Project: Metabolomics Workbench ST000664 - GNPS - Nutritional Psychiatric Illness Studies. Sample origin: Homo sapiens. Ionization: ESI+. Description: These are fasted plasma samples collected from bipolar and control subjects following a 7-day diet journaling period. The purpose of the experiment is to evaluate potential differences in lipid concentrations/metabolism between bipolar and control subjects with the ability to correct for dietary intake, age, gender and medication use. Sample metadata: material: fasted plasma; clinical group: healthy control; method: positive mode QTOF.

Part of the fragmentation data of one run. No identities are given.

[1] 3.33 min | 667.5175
|idx|m/z|rel. int.|
|:-:|:-:|:-:|
|1|309.209|20|
|2|323.227|51|
|3|327.218|7|
|4|341.237|13|
|5|383.253|9|
|6|473.354|2|
|7|607.497|48|
|8|625.527|2|
|9|667.518|100|

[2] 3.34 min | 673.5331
|idx|m/z|rel. int.|
|:-:|:-:|:-:|
|1|329.242|100|
|2|367.280|11|
|3|367.295|6|
|4|389.265|7|
|5|613.505|5|
|6|673.528|57|

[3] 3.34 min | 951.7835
|idx|m/z|rel. int.|
|:-:|:-:|:-:|
|1|309.211|6|
|2|323.227|7|
|3|341.235|3|
|4|607.475|4|
|5|607.502|11|
|6|667.515|100|
|7|891.778|11|
|8|951.779|36|

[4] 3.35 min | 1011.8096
|idx|m/z|rel. int.|
|:-:|:-:|:-:|
|1|309.210|4|
|2|667.517|100|
|3|727.450|3|
|4|727.512|4|
|5|727.545|6|
|6|727.564|6|
|7|951.730|3|
|8|951.764|5|
|9|951.817|5|
|10|1011.805|62|

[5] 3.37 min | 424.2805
|idx|m/z|rel. int.|
|:-:|:-:|:-:|
|1|153.000|3|
|2|237.151|21|
|3|239.149|13|
|4|266.154|12|
|5|323.225|100|
|6|341.236|21|
|7|364.252|11|
|8|383.251|14|
|9|389.336|3|
|10|389.354|3|
|11|407.341|8|
|12|424.276|14|

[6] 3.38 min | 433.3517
|idx|m/z|rel. int.|
|:-:|:-:|:-:|
|1|100.114|5|
|2|188.098|4|
|3|195.033|10|
|4|216.134|4|
|5|239.090|5|
|6|249.256|3|
|7|267.272|7|
|8|333.154|7|
|9|341.303|50|
|10|375.205|13|
|11|377.220|4|
|12|415.340|100|
|13|418.268|5|
|14|433.347|14|

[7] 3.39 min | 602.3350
|idx|m/z|rel. int.|
|:-:|:-:|:-:|
|1|81.020|6|
|2|179.127|6|
|3|217.019|84|
|4|220.171|7|
|5|221.174|68|
|6|222.179|12|
|7|249.170|15|
|8|250.177|79|
|9|266.171|35|
|10|362.290|9|
|11|362.306|18|
|12|408.310|84|
|13|482.224|11|
|14|602.335|100|

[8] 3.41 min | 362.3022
|idx|m/z|rel. int.|
|:-:|:-:|:-:|
|1|57.073|4|
|2|71.089|4|
|3|137.132|4|
|4|235.251|3|
|5|253.252|20|
|6|271.258|11|
|7|327.289|100|
|8|345.300|46|
|9|362.302|16|

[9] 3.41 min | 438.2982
|idx|m/z|rel. int.|
|:-:|:-:|:-:|
|1|71.093|4|
|2|89.061|4|
|3|113.001|21|
|4|133.083|9|
|5|169.026|95|
|6|239.150|29|
|7|421.269|100|
|8|421.344|25|

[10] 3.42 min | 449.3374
|idx|m/z|rel. int.|
|:-:|:-:|:-:|
|1|59.063|100|
|2|130.059|4|
|3|195.033|10|
|4|255.000|7|
|5|372.099|9|
|6|387.096|8|
|7|389.258|9|
|8|407.253|4|
|9|414.321|3|
|10|414.336|15|
|11|432.339|15|
|12|432.357|6|
|13|449.338|87|

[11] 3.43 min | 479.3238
|idx|m/z|rel. int.|
|:-:|:-:|:-:|
|1|59.062|54|
|2|101.117|2|
|3|195.028|3|
|4|195.038|4|
|5|268.894|4|
|6|282.048|2|
|7|285.076|4|
|8|314.984|2|
|9|384.173|4|
|10|396.996|3|
|11|461.381|4|
|12|479.322|100|

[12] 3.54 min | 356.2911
|idx|m/z|rel. int.|
|:-:|:-:|:-:|
|1|59.064|2|
|2|99.036|4|
|3|253.147|20|
|4|339.319|12|
|5|356.294|100|

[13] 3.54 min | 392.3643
|idx|m/z|rel. int.|
|:-:|:-:|:-:|
|1|59.062|38|
|2|71.086|3|
|3|149.023|100|
|4|150.026|53|
|5|167.031|16|
|6|168.040|9|
|7|279.162|5|
|8|280.161|13|
|9|392.367|37|

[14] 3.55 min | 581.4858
|idx|m/z|rel. int.|
|:-:|:-:|:-:|
|1|59.065|22|
|2|116.965|10|
|3|195.036|42|
|4|223.099|6|
|5|263.232|2|
|6|461.258|8|
|7|527.482|11|
|8|545.482|4|
|9|581.482|100|

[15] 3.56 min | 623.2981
|idx|m/z|rel. int.|
|:-:|:-:|:-:|
|1|59.062|22|
|2|195.031|2|
|3|371.057|23|
|4|623.303|100|

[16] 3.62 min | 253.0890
|idx|m/z|rel. int.|
|:-:|:-:|:-:|
|1|59.063|42|
|2|116.968|64|
|3|134.978|6|
|4|195.036|100|
|5|253.088|12|

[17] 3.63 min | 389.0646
|idx|m/z|rel. int.|
|:-:|:-:|:-:|
|1|116.969|30|
|2|134.979|4|
|3|195.036|100|
|4|371.055|18|
|5|389.064|7|

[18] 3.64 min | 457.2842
|idx|m/z|rel. int.|
|:-:|:-:|:-:|
|1|323.225|93|
|2|341.236|22|
|3|396.985|5|
|4|397.259|15|
|5|457.281|100|

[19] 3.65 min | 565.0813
|idx|m/z|rel. int.|
|:-:|:-:|:-:|
|1|116.968|4|
|2|195.034|35|
|3|268.944|5|
|4|294.997|4|
|5|310.992|4|
|6|329.009|18|
|7|371.054|100|
|8|565.081|3|

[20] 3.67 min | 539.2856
|idx|m/z|rel. int.|
|:-:|:-:|:-:|
|1|213.000|7|
|2|282.048|3|
|3|381.297|4|
|4|405.229|23|
|5|479.264|100|
|6|539.289|28|

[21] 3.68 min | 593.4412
|idx|m/z|rel. int.|
|:-:|:-:|:-:|
|1|85.103|4|
|2|133.084|13|
|3|177.112|3|
|4|195.042|7|
|5|277.215|10|
|6|279.233|6|
|7|341.345|10|
|8|511.365|4|
|9|576.358|12|
|10|576.484|8|
|11|584.910|6|
|12|584.925|14|
|13|584.950|8|
|14|593.438|100|

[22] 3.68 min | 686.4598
|idx|m/z|rel. int.|
|:-:|:-:|:-:|
|1|149.060|1|
|2|163.108|2|
|3|205.122|5|
|4|219.173|4|
|5|275.277|2|
|6|279.126|32|
|7|310.306|9|
|8|311.315|10|
|9|335.186|12|
|10|415.160|3|
|11|445.183|48|
|12|501.248|12|
|13|557.313|10|
|14|686.457|100|

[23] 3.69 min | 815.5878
|idx|m/z|rel. int.|
|:-:|:-:|:-:|
|1|323.226|25|
|2|341.238|6|
|3|397.262|9|
|4|415.272|6|
|5|457.283|100|
|6|663.522|10|
|7|681.532|11|
|8|755.571|42|
|9|815.591|90|

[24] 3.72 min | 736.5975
|idx|m/z|rel. int.|
|:-:|:-:|:-:|
|1|267.268|9|
|2|268.272|8|
|3|341.305|38|
|4|342.308|47|
|5|343.311|25|
|6|359.315|51|
|7|360.319|70|
|8|361.321|48|
|9|376.341|22|
|10|377.344|38|
|11|378.289|100|
|12|378.348|25|
|13|557.443|97|
|14|736.596|18|

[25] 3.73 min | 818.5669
|idx|m/z|rel. int.|
|:-:|:-:|:-:|
|1|323.226|15|
|2|341.236|4|
|3|397.261|6|
|4|460.257|66|
|5|478.267|3|
|6|681.529|3|
|7|755.563|4|
|8|818.561|100|

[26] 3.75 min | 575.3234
|idx|m/z|rel. int.|
|:-:|:-:|:-:|
|1|217.019|100|
|2|381.295|13|
|3|457.268|7|
|4|575.328|39|

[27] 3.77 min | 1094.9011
|idx|m/z|rel. int.|
|:-:|:-:|:-:|
|1|376.340|4|
|2|378.290|28|
|3|557.443|100|
|4|557.944|4|
|5|736.595|28|
|6|915.753|9|

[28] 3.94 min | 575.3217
|idx|m/z|rel. int.|
|:-:|:-:|:-:|
|1|217.018|100|
|2|278.217|3|
|3|381.297|13|
|4|558.461|11|
|5|575.324|41|

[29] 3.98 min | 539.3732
|idx|m/z|rel. int.|
|:-:|:-:|:-:|
|1|59.063|6|
|2|104.107|3|
|3|184.071|3|
|4|195.042|3|
|5|213.004|5|
|6|371.064|7|
|7|381.302|8|
|8|405.235|16|
|9|479.265|100|
|10|497.279|9|
|11|539.380|24|

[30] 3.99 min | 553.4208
|idx|m/z|rel. int.|
|:-:|:-:|:-:|
|1|59.062|16|
|2|116.967|7|
|3|195.035|89|
|4|217.017|4|
|5|323.230|9|
|6|359.376|4|
|7|493.279|3|
|8|493.358|4|
|9|517.237|6|
|10|517.460|11|
|11|518.456|5|
|12|553.418|100|

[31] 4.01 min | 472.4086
|idx|m/z|rel. int.|
|:-:|:-:|:-:|
|1|59.062|50|
|2|206.000|5|
|3|323.220|5|
|4|338.199|19|
|5|341.304|11|
|6|409.407|3|
|7|412.243|11|
|8|413.271|13|
|9|430.243|4|
|10|437.400|8|
|11|454.249|5|
|12|455.350|9|
|13|455.411|4|
|14|472.412|100|

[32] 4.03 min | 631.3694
|idx|m/z|rel. int.|
|:-:|:-:|:-:|
|1|59.063|19|
|2|268.000|16|
|3|268.997|14|
|4|355.070|23|
|5|356.071|42|
|6|357.069|50|
|7|358.068|47|
|8|371.101|20|
|9|372.104|45|
|10|373.099|60|
|11|374.102|66|
|12|447.116|19|
|13|448.117|21|
|14|631.376|100|

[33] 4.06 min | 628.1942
|idx|m/z|rel. int.|
|:-:|:-:|:-:|
|1|207.032|5|
|2|223.062|23|
|3|266.997|15|
|4|281.052|21|
|5|297.082|10|
|6|341.018|18|
|7|355.069|99|
|8|371.101|100|
|9|429.086|18|
|10|445.120|31|
|11|593.160|7|
|12|611.171|5|
|13|611.291|9|
|14|628.194|54|

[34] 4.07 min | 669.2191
|idx|m/z|rel. int.|
|:-:|:-:|:-:|
|1|59.063|29|
|2|279.081|1|
|3|441.982|5|
|4|471.279|1|
|5|545.198|2|
|6|563.274|3|
|7|636.020|2|
|8|669.215|100|

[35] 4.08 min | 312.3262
|idx|m/z|rel. int.|
|:-:|:-:|:-:|
|1|60.083|1|
|2|72.051|1|
|3|102.090|2|
|4|118.086|12|
|5|139.110|1|
|6|193.131|1|
|7|221.115|1|
|8|222.131|1|
|9|239.126|1|
|10|295.183|1|
|11|295.194|5|
|12|295.255|1|
|13|312.328|100|

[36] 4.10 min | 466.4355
|idx|m/z|rel. int.|
|:-:|:-:|:-:|
|1|59.062|62|
|2|272.256|12|
|3|381.300|100|
|4|431.365|8|
|5|466.431|16|
|6|466.440|58|

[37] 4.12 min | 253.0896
|idx|m/z|rel. int.|
|:-:|:-:|:-:|
|1|59.063|39|
|2|116.968|68|
|3|134.979|7|
|4|195.035|100|
|5|253.089|12|

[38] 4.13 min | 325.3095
|idx|m/z|rel. int.|
|:-:|:-:|:-:|
|1|57.069|9|
|2|57.075|9|
|3|59.062|7|
|4|69.073|10|
|5|71.088|5|
|6|85.100|11|
|7|149.124|15|
|8|167.147|8|
|9|181.151|16|
|10|195.034|100|
|11|251.278|29|
|12|308.251|11|
|13|308.300|73|

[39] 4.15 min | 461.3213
|idx|m/z|rel. int.|
|:-:|:-:|:-:|
|1|59.065|9|
|2|120.094|1|
|3|149.089|3|
|4|195.037|8|
|5|217.014|2|
|6|324.229|28|
|7|327.221|6|
|8|373.086|8|
|9|417.328|40|
|10|443.343|9|
|11|461.321|100|

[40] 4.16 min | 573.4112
|idx|m/z|rel. int.|
|:-:|:-:|:-:|
|1|59.062|37|
|2|119.085|39|
|3|133.100|31|
|4|161.131|100|
|5|175.107|14|
|6|195.034|55|
|7|263.121|31|
|8|305.169|14|
|9|439.230|15|
|10|453.315|10|
|11|513.222|37|
|12|513.288|18|
|13|513.329|16|
|14|556.395|33|

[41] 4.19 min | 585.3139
|idx|m/z|rel. int.|
|:-:|:-:|:-:|
|1|116.968|10|
|2|195.035|100|
|3|389.231|4|
|4|585.306|11|

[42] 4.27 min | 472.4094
|idx|m/z|rel. int.|
|:-:|:-:|:-:|
|1|59.063|95|
|2|337.246|4|
|3|338.251|20|
|4|341.298|4|
|5|352.255|10|
|6|412.290|5|
|7|413.269|14|
|8|437.434|5|
|9|454.414|6|
|10|457.297|3|
|11|472.413|100|

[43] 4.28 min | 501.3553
|idx|m/z|rel. int.|
|:-:|:-:|:-:|
|1|108.094|2|
|2|111.091|2|
|3|148.013|3|
|4|307.254|1|
|5|321.130|1|
|6|323.230|9|
|7|341.242|4|
|8|381.286|4|
|9|381.317|3|
|10|397.038|4|
|11|441.314|15|
|12|460.259|18|
|13|466.294|9|
|14|501.361|100|

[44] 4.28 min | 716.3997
|idx|m/z|rel. int.|
|:-:|:-:|:-:|
|1|119.087|23|
|2|271.134|6|
|3|285.170|5|
|4|411.216|3|
|5|431.225|13|
|6|539.268|5|
|7|563.282|7|
|8|563.309|8|
|9|565.298|27|
|10|627.255|3|
|11|699.374|100|
|12|716.400|94|

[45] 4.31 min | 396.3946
|idx|m/z|rel. int.|
|:-:|:-:|:-:|
|1|59.064|68|
|2|71.088|7|
|3|101.059|8|
|4|113.130|7|
|5|121.034|4|
|6|149.023|100|
|7|249.074|17|
|8|261.151|9|
|9|379.211|51|
|10|379.296|4|
|11|396.396|57|

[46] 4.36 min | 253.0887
|idx|m/z|rel. int.|
|:-:|:-:|:-:|
|1|59.063|39|
|2|116.968|66|
|3|134.979|6|
|4|195.036|100|
|5|253.090|11|

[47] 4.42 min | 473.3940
|idx|m/z|rel. int.|
|:-:|:-:|:-:|
|1|59.063|93|
|2|195.037|29|
|3|237.078|8|
|4|279.096|18|
|5|473.395|100|

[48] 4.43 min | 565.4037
|idx|m/z|rel. int.|
|:-:|:-:|:-:|
|1|133.101|3|
|2|195.034|16|
|3|237.164|4|
|4|268.946|3|
|5|283.206|9|
|6|295.203|6|
|7|310.998|4|
|8|329.006|9|
|9|349.247|3|
|10|361.246|5|
|11|371.056|65|
|12|401.275|4|
|13|427.299|13|
|14|565.402|100|

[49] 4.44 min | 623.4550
|idx|m/z|rel. int.|
|:-:|:-:|:-:|
|1|59.063|15|
|2|195.034|2|
|3|371.040|2|
|4|540.266|11|
|5|561.146|7|
|6|611.539|3|
|7|623.452|100|

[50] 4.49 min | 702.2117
|idx|m/z|rel. int.|
|:-:|:-:|:-:|
|1|147.063|6|
|2|207.032|10|
|3|223.064|14|
|4|266.998|15|
|5|281.052|22|
|6|315.092|6|
|7|341.021|34|
|8|355.071|72|
|9|371.101|67|
|10|429.085|52|
|11|445.123|41|
|12|667.171|21|
|13|685.194|6|
|14|702.210|100|

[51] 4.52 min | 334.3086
|idx|m/z|rel. int.|
|:-:|:-:|:-:|
|1|145.926|3|
|2|146.872|10|
|3|146.892|4|
|4|148.889|14|
|5|195.041|8|
|6|232.981|19|
|7|232.999|8|
|8|250.987|6|
|9|292.999|14|
|10|299.161|4|
|11|299.225|3|
|12|311.010|18|
|13|317.284|4|
|14|334.308|100|

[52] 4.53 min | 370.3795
|idx|m/z|rel. int.|
|:-:|:-:|:-:|
|1|59.063|100|
|2|232.979|3|
|3|312.327|13|
|4|325.330|35|
|5|353.255|6|
|6|353.358|7|
|7|370.383|84|

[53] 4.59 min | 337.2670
|idx|m/z|rel. int.|
|:-:|:-:|:-:|
|1|59.063|23|
|2|59.074|5|
|3|201.049|32|
|4|216.945|14|
|5|279.092|100|

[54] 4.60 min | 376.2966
|idx|m/z|rel. int.|
|:-:|:-:|:-:|
|1|57.075|6|
|2|71.087|9|
|3|123.125|6|
|4|153.128|3|
|5|267.267|25|
|6|274.978|11|
|7|314.985|7|
|8|315.992|8|
|9|341.240|3|
|10|341.303|79|
|11|359.314|57|
|12|359.334|4|
|13|374.271|13|
|14|376.291|100|

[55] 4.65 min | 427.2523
|idx|m/z|rel. int.|
|:-:|:-:|:-:|
|1|164.986|12|
|2|179.001|20|
|3|180.982|4|
|4|192.981|1|
|5|194.996|6|
|6|196.976|1|
|7|210.991|1|
|8|247.064|9|
|9|261.080|3|
|10|263.060|2|
|11|265.073|1|
|12|279.094|1|
|13|329.142|2|
|14|427.251|100|

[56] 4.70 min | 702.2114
|idx|m/z|rel. int.|
|:-:|:-:|:-:|
|1|207.037|4|
|2|223.061|11|
|3|267.000|11|
|4|281.050|21|
|5|297.085|13|
|6|341.018|41|
|7|355.070|74|
|8|359.043|5|
|9|371.102|70|
|10|429.090|56|
|11|445.121|42|
|12|519.143|11|
|13|667.170|20|
|14|702.206|100|

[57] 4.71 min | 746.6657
|idx|m/z|rel. int.|
|:-:|:-:|:-:|
|1|360.324|39|
|2|409.329|100|
|3|746.660|14|

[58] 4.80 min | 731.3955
|idx|m/z|rel. int.|
|:-:|:-:|:-:|
|1|111.092|83|
|2|184.072|10|
|3|590.426|8|
|4|643.288|5|
|5|731.391|100|

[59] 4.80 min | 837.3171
|idx|m/z|rel. int.|
|:-:|:-:|:-:|
|1|217.018|27|
|2|217.102|3|
|3|643.292|100|
|4|719.280|5|
|5|777.253|4|
|6|837.321|89|

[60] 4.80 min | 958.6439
|idx|m/z|rel. int.|
|:-:|:-:|:-:|
|1|509.186|8|
|2|565.245|11|
|3|621.308|100|
|4|958.639|40|

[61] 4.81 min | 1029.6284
|idx|m/z|rel. int.|
|:-:|:-:|:-:|
|1|621.306|11|
|2|622.313|12|
|3|639.339|4|
|4|643.289|100|
|5|1029.626|34|

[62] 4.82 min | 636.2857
|idx|m/z|rel. int.|
|:-:|:-:|:-:|
|1|85.965|10|
|2|217.017|6|
|3|223.049|12|
|4|360.335|5|
|5|509.200|53|
|6|621.309|100|

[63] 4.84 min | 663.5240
|idx|m/z|rel. int.|
|:-:|:-:|:-:|
|1|184.073|35|
|2|185.079|12|
|3|186.077|6|
|4|495.256|2|
|5|495.283|1|
|6|538.269|2|
|7|556.261|1|
|8|603.343|4|
|9|621.305|2|
|10|622.298|3|
|11|645.527|2|
|12|663.532|100|

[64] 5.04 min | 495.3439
|idx|m/z|rel. int.|
|:-:|:-:|:-:|
|1|59.060|4|
|2|125.059|10|
|3|153.055|19|
|4|209.128|3|
|5|239.125|4|
|6|301.069|4|
|7|413.276|11|
|8|419.351|100|

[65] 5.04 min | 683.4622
|idx|m/z|rel. int.|
|:-:|:-:|:-:|
|1|59.062|7|
|2|195.032|1|
|3|545.282|2|
|4|587.191|2|
|5|623.308|6|
|6|683.462|100|

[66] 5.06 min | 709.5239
|idx|m/z|rel. int.|
|:-:|:-:|:-:|
|1|146.986|2|
|2|228.200|1|
|3|526.463|19|
|4|621.293|2|
|5|622.343|2|
|6|643.293|4|
|7|650.454|31|
|8|691.544|2|
|9|709.526|100|

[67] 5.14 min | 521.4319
|idx|m/z|rel. int.|
|:-:|:-:|:-:|
|1|59.063|33|
|2|116.971|2|
|3|195.028|8|
|4|431.297|4|
|5|445.359|4|
|6|503.413|8|
|7|521.427|100|

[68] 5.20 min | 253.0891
|idx|m/z|rel. int.|
|:-:|:-:|:-:|
|1|59.063|43|
|2|88.938|3|
|3|114.952|3|
|4|116.968|74|
|5|134.979|6|
|6|195.037|100|
|7|253.090|11|

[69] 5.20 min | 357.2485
|idx|m/z|rel. int.|
|:-:|:-:|:-:|
|1|59.063|5|
|2|104.109|4|
|3|118.921|5|
|4|136.931|7|
|5|162.947|29|
|6|180.955|7|
|7|222.023|7|
|8|236.238|18|
|9|240.032|4|
|10|264.268|14|
|11|284.267|7|
|12|340.351|4|
|13|348.243|44|
|14|357.250|100|

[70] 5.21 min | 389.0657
|idx|m/z|rel. int.|
|:-:|:-:|:-:|
|1|116.968|26|
|2|134.978|4|
|3|195.036|100|
|4|371.055|21|
|5|389.066|7|

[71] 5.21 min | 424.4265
|idx|m/z|rel. int.|
|:-:|:-:|:-:|
|1|59.063|100|
|2|149.022|3|
|3|239.149|9|
|4|407.327|9|
|5|424.426|97|

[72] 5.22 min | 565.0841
|idx|m/z|rel. int.|
|:-:|:-:|:-:|
|1|116.969|4|
|2|195.035|25|
|3|268.948|5|
|4|310.997|7|
|5|329.008|10|
|6|353.041|5|
|7|371.054|100|
|8|565.090|7|

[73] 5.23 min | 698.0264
|idx|m/z|rel. int.|
|:-:|:-:|:-:|
|1|146.981|5|
|2|514.456|75|
|3|515.459|22|
|4|638.448|100|
|5|639.423|3|
|6|639.456|35|
|7|695.299|6|
|8|698.017|10|

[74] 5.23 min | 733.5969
|idx|m/z|rel. int.|
|:-:|:-:|:-:|
|1|184.073|33|
|2|675.541|100|
|3|733.593|13|

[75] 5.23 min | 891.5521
|idx|m/z|rel. int.|
|:-:|:-:|:-:|
|1|514.457|8|
|2|638.455|19|
|3|697.521|100|
|4|891.548|17|

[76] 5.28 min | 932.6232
|idx|m/z|rel. int.|
|:-:|:-:|:-:|
|1|259.169|98|
|2|581.353|4|
|3|637.409|5|
|4|785.455|4|
|5|803.458|9|
|6|803.487|3|
|7|841.521|19|
|8|859.531|28|
|9|872.503|8|
|10|897.585|37|
|11|915.595|77|
|12|932.622|100|

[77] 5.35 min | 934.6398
|idx|m/z|rel. int.|
|:-:|:-:|:-:|
|1|415.175|8|
|2|471.238|9|
|3|527.300|16|
|4|563.229|4|
|5|581.237|10|
|6|583.360|4|
|7|619.289|5|
|8|637.301|14|
|9|675.353|8|
|10|693.363|20|
|11|731.415|13|
|12|749.426|31|
|13|805.487|11|
|14|934.639|100|

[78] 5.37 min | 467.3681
|idx|m/z|rel. int.|
|:-:|:-:|:-:|
|1|184.073|2|
|2|195.036|3|
|3|232.982|6|
|4|312.947|3|
|5|381.297|14|
|6|381.314|3|
|7|435.319|1|
|8|435.336|5|
|9|467.371|100|

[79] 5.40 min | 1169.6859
|idx|m/z|rel. int.|
|:-:|:-:|:-:|
|1|195.035|9|
|2|253.088|40|
|3|723.542|5|
|4|724.532|5|
|5|975.668|100|
|6|1169.672|5|

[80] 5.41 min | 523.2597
|idx|m/z|rel. int.|
|:-:|:-:|:-:|
|1|107.050|6|
|2|121.064|5|
|3|141.064|3|
|4|144.056|4|
|5|145.065|2|
|6|159.022|17|
|7|159.082|30|
|8|215.078|1|
|9|215.084|6|
|10|253.120|9|
|11|315.023|1|
|12|329.310|3|
|13|523.261|100|

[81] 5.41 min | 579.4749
|idx|m/z|rel. int.|
|:-:|:-:|:-:|
|1|59.062|3|
|2|59.066|5|
|3|69.070|2|
|4|195.035|11|
|5|210.188|13|
|6|370.263|5|
|7|385.389|10|
|8|445.367|26|
|9|503.431|4|
|10|521.456|3|
|11|543.475|15|
|12|544.456|6|
|13|547.532|43|
|14|579.475|100|

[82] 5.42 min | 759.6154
|idx|m/z|rel. int.|
|:-:|:-:|:-:|
|1|184.073|29|
|2|701.557|100|

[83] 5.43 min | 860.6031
|idx|m/z|rel. int.|
|:-:|:-:|:-:|
|1|262.253|22|
|2|264.266|4|
|3|488.486|4|
|4|500.488|13|
|5|518.492|82|
|6|536.512|15|
|7|680.554|5|
|8|775.469|6|
|9|800.478|4|
|10|802.537|8|
|11|842.594|100|
|12|860.610|86|

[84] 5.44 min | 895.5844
|idx|m/z|rel. int.|
|:-:|:-:|:-:|
|1|184.074|18|
|2|701.559|100|
|3|895.589|17|

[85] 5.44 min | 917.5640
|idx|m/z|rel. int.|
|:-:|:-:|:-:|
|1|540.471|5|
|2|664.461|17|
|3|723.536|100|
|4|724.525|4|
|5|917.572|16|

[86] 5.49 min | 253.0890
|idx|m/z|rel. int.|
|:-:|:-:|:-:|
|1|59.063|42|
|2|116.968|71|
|3|134.979|6|
|4|195.037|100|
|5|253.093|9|

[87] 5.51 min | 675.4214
|idx|m/z|rel. int.|
|:-:|:-:|:-:|
|1|184.073|83|
|2|657.530|4|
|3|675.421|100|

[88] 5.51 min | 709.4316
|idx|m/z|rel. int.|
|:-:|:-:|:-:|
|1|59.063|2|
|2|59.071|1|
|3|184.073|17|
|4|217.019|2|
|5|469.354|5|
|6|587.064|4|
|7|680.000|3|
|8|709.438|100|

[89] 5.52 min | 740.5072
|idx|m/z|rel. int.|
|:-:|:-:|:-:|
|1|88.076|1|
|2|119.088|2|
|3|184.065|2|
|4|184.078|7|
|5|294.206|3|
|6|504.302|3|
|7|653.442|11|
|8|681.449|6|
|9|738.136|3|
|10|740.514|100|

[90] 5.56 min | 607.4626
|idx|m/z|rel. int.|
|:-:|:-:|:-:|
|1|59.062|16|
|2|195.040|3|
|3|217.013|7|
|4|217.025|1|
|5|218.019|3|
|6|413.245|4|
|7|413.266|14|
|8|489.341|4|
|9|545.337|8|
|10|545.357|8|
|11|547.350|15|
|12|548.324|1|
|13|549.536|12|
|14|607.470|100|

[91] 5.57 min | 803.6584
|idx|m/z|rel. int.|
|:-:|:-:|:-:|
|1|184.074|37|
|2|429.371|4|
|3|437.361|4|
|4|438.358|2|
|5|597.479|4|
|6|598.479|4|
|7|619.455|3|
|8|620.472|25|
|9|743.455|2|
|10|744.463|22|
|11|780.560|2|
|12|785.660|2|
|13|800.989|3|
|14|803.659|100|
